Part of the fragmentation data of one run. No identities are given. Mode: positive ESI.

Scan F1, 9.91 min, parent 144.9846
121.965/100
122.968/3
123.964/4
131.961/17
144.981/26

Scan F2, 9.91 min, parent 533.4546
80.947/10
181.085/10
271.115/7
282.280/17
319.227/10
332.205/8
471.792/7
488.281/7
507.842/8
530.353/16
531.319/13
531.389/32
531.519/8
533.447/100

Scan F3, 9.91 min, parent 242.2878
85.104/100
98.056/89
106.948/93
133.076/93
139.098/79
199.197/64
200.114/100
202.114/93
211.116/100

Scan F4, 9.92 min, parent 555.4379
259.783/4
273.179/42
274.183/6
280.899/5
301.213/7
327.225/57
328.227/8
329.233/4
380.293/4
551.635/4
552.632/29
553.208/4
553.348/20
555.436/100

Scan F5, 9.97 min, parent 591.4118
123.040/9
207.101/8
273.179/46
533.449/42
555.376/9
555.436/100
556.439/33
557.443/18
588.387/17
588.507/10
588.546/12
589.364/14
589.417/23
591.409/19

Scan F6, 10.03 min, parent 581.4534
171.142/2
245.230/3
299.195/40
300.200/7
305.244/3
318.268/3
327.188/4
327.228/41
328.230/6
429.295/3
527.483/3
537.540/2
578.663/4
581.455/100

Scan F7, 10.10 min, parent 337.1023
117.963/2
133.979/2
152.006/2
155.114/3
209.049/3
212.895/3
254.100/3
279.145/2
308.894/4
310.209/2
335.143/7
335.196/4
335.227/10
337.107/100

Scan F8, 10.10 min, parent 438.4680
121.054/6
176.081/9
177.798/7
201.201/8
205.088/6
214.230/8
336.185/7
340.356/7
373.224/15
381.182/9
391.136/6
435.415/8
436.206/7
438.466/100

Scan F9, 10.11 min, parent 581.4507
263.238/9
281.247/5
299.189/4
301.212/21
302.215/3
303.226/2
325.211/30
326.216/4
574.105/2
578.577/2
578.677/3
579.262/2
579.664/3
581.453/100

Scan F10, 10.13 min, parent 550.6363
97.094/1
173.080/1
273.190/1
296.333/1
298.344/4
299.349/2
300.358/1
327.225/1
514.234/1
547.355/1
548.541/1
548.592/1
548.690/1
550.628/100

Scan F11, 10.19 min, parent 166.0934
84.043/2
85.038/3
110.054/4
124.087/100
125.091/3
148.090/7

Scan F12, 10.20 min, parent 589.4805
97.101/11
181.126/5
189.126/5
205.166/6
307.264/5
352.898/5
465.861/6
553.055/6
585.487/9
586.406/6
586.486/100
587.494/52
587.552/34
589.485/33

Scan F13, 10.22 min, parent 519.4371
181.084/11
295.134/11
298.346/12
341.165/13
393.259/11
421.806/12
429.816/13
453.174/14
454.948/23
516.706/11
517.268/24
517.322/35
517.371/15
519.432/100

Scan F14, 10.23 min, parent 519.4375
101.070/6
183.059/3
218.900/4
363.285/3
385.107/4
423.248/3
435.230/3
443.227/3
452.225/3
461.352/3
516.272/4
517.238/4
517.340/8
519.441/100

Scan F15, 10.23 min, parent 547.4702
85.099/11
87.046/11
117.959/9
221.077/11
261.164/10
298.346/100
299.356/13
311.157/15
320.194/10
405.214/11
487.992/14
516.285/11
545.358/18
545.411/16

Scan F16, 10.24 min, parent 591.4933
81.067/2
310.295/2
358.772/2
363.285/4
521.557/2
529.325/2
575.498/3
588.279/2
588.391/4
588.548/5
589.391/2
589.478/23
589.560/2
591.496/100

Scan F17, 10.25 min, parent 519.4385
123.042/6
123.089/5
153.090/6
207.087/5
271.330/5
388.162/5
389.668/5
409.409/4
516.073/7
516.330/10
517.232/7
517.277/7
517.369/11
519.439/100

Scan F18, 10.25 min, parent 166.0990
81.041/5
84.043/3
124.086/100
124.110/7
125.050/6
125.077/10
126.085/3
148.089/6
166.098/95

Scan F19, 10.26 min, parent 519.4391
81.069/3
99.118/3
293.132/3
319.211/3
332.949/4
450.205/3
459.396/4
463.269/3
508.247/3
516.534/3
517.325/11
517.389/4
517.840/4
519.436/100

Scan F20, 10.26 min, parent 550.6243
95.049/2
115.966/1
176.134/2
223.030/2
259.802/1
296.334/3
298.345/11
299.353/5
347.881/1
348.860/2
491.263/1
547.289/2
547.359/2
550.631/100

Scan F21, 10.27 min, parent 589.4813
193.166/3
284.268/3
303.228/3
305.125/3
363.290/3
365.836/3
451.328/3
522.444/3
557.478/3
586.492/17
587.455/3
587.503/6
587.548/16
589.484/100

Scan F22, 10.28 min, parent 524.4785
95.085/15
178.122/9
183.216/8
197.112/8
211.196/8
265.255/15
284.263/9
295.162/8
322.310/8
463.275/9
521.442/11
522.452/11
522.596/100
524.476/33

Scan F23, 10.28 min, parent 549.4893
85.097/11
149.132/23
239.240/12
247.243/11
248.991/14
280.237/13
296.329/17
298.348/100
339.185/12
491.359/11
521.214/12
547.467/77
547.543/11
549.486/81

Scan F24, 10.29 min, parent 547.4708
87.048/5
97.099/6
146.031/6
296.335/5
298.348/35
299.347/9
305.244/5
353.225/6
421.348/5
545.300/7
545.352/6
545.390/7
545.452/6
547.467/100

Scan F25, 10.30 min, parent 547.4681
135.047/5
243.172/6
265.267/5
270.089/5
296.329/8
298.347/29
299.346/5
311.101/5
346.081/5
376.331/5
498.725/5
545.390/7
545.455/11
547.468/100

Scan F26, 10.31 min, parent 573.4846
154.083/7
195.099/11
197.078/8
255.019/7
265.108/8
291.221/8
327.227/20
423.244/12
469.209/11
505.341/8
570.458/22
571.310/12
571.457/12
573.493/100

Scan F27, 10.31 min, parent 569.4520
241.113/8
269.242/8
287.192/15
288.203/21
301.215/11
313.211/30
314.211/11
327.224/25
328.091/9
328.240/21
341.233/11
363.000/7
567.297/14
569.451/100

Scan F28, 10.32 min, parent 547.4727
143.105/7
172.979/6
177.099/8
229.009/6
268.229/10
298.343/47
299.352/10
337.110/8
439.669/7
442.499/7
487.014/7
545.459/45
545.630/7
547.473/100

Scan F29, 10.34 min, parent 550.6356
193.082/1
250.141/1
281.296/1
283.281/1
296.340/2
298.345/9
298.923/1
299.356/3
363.135/1
448.029/1
534.560/2
547.474/1
548.477/1
550.629/100

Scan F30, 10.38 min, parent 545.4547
153.057/6
201.028/7
272.966/8
275.272/6
280.215/7
290.237/7
298.347/23
328.223/5
345.285/6
368.092/6
384.212/8
543.292/11
543.591/6
545.449/100

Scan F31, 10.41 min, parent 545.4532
216.969/5
226.950/10
257.267/7
298.348/14
300.123/6
308.292/7
327.205/5
343.193/5
410.989/7
465.020/6
474.970/6
476.008/5
543.386/7
545.454/100

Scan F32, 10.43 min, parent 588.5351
148.110/6
226.951/7
267.113/5
331.324/7
426.963/5
462.992/4
517.341/5
519.236/5
520.413/7
585.318/7
585.491/11
585.572/7
586.536/6
588.541/100

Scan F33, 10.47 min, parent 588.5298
90.977/77
101.069/38
132.101/51
214.974/35
226.951/41
294.917/41
312.269/35
385.273/44
517.757/50
519.021/33
525.355/41
546.119/41
555.461/65
585.487/100

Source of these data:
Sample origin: Homo sapiens
Mass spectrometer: impact
Method: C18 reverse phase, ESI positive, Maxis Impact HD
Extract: ethanol-water (9:1)
Time: day 24
Clinical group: healthy
Material: feces
Title: Malawi Legume Study
